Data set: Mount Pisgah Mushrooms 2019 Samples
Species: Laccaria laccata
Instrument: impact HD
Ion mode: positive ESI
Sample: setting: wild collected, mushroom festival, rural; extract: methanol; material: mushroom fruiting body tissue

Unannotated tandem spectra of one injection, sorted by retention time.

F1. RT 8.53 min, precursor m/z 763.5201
# MZ,INTENSITY
97.0478,43
101.0433,999
102.0421,64
176.0443,41
184.0576,61
191.9854,30
498.3796,86
499.3751,37
500.3908,42
502.4106,95
503.4068,36
673.5242,44
760.6094,145
761.6191,63

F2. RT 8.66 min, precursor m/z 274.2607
# MZ,INTENSITY
80.9178,39
88.0470,150
102.0620,64
106.0573,55
191.0632,52
203.0666,47
212.2188,36
218.0882,35
231.1257,41
254.2309,40
256.2472,133
274.2616,999

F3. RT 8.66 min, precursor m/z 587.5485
# MZ,INTENSITY
123.0152,16
133.9955,20
134.9781,15
162.0260,17
176.0174,14
176.0444,38
184.9664,24
192.9883,29
277.1240,15
300.2970,23
313.1096,14
361.1443,22
459.3157,32
587.5485,999

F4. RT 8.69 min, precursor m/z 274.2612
# MZ,INTENSITY
88.0470,63
91.0265,66
102.0667,44
105.0470,47
106.0604,105
117.0435,109
129.0447,83
191.0674,188
205.0808,56
230.2301,56
254.2344,80
256.2463,204
274.2605,999

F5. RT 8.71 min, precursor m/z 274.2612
# MZ,INTENSITY
88.0458,101
91.0239,48
102.0661,46
105.0433,83
106.0584,143
179.0626,50
184.9601,106
191.0698,57
204.0721,50
218.0945,72
230.1268,54
254.2387,63
256.2460,96
274.2611,999

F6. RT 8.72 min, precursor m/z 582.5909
# MZ,INTENSITY
184.9606,26
281.2806,225
282.2672,999
283.2687,191
299.2941,378
300.2961,58
521.5228,28
537.5320,146
538.5374,92

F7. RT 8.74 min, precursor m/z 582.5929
# MZ,INTENSITY
162.0261,21
176.0452,33
184.9607,24
281.2818,224
282.2670,999
283.2680,188
299.2938,410
300.2972,124
537.5359,98
538.5374,75

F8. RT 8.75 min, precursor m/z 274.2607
# MZ,INTENSITY
85.0705,66
88.0462,241
106.0594,140
155.0616,83
184.9615,104
191.0656,99
203.0702,53
218.0922,89
230.1240,88
230.2309,64
233.1164,60
254.2310,133
256.2488,334
274.2604,999

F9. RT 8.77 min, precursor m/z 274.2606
# MZ,INTENSITY
88.0460,95
91.0248,89
105.0430,68
106.0614,72
117.0429,74
179.0695,69
184.9610,69
191.0650,103
205.0825,78
218.0922,80
230.2355,62
256.2476,141
257.2501,53
274.2592,999

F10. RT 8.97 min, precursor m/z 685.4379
# MZ,INTENSITY
64.9470,25
134.9813,39
162.0297,46
176.0434,26
204.0403,31
277.1631,38
296.0061,35
437.1827,33
683.3694,37
683.4343,309
683.6323,77
685.4357,999

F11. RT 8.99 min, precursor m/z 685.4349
# MZ,INTENSITY
64.9475,25
109.0738,24
137.0728,29
176.0467,72
209.0630,24
261.0950,25
282.2708,27
309.3168,23
341.1954,61
365.0882,27
682.2723,27
683.4312,281
683.6552,25
685.4362,999

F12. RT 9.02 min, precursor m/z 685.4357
# MZ,INTENSITY
80.9179,25
137.0387,26
176.0425,27
184.9611,47
192.9883,24
338.0470,30
341.1978,50
573.4748,25
682.2792,27
683.4398,377
683.6420,76
685.4378,999
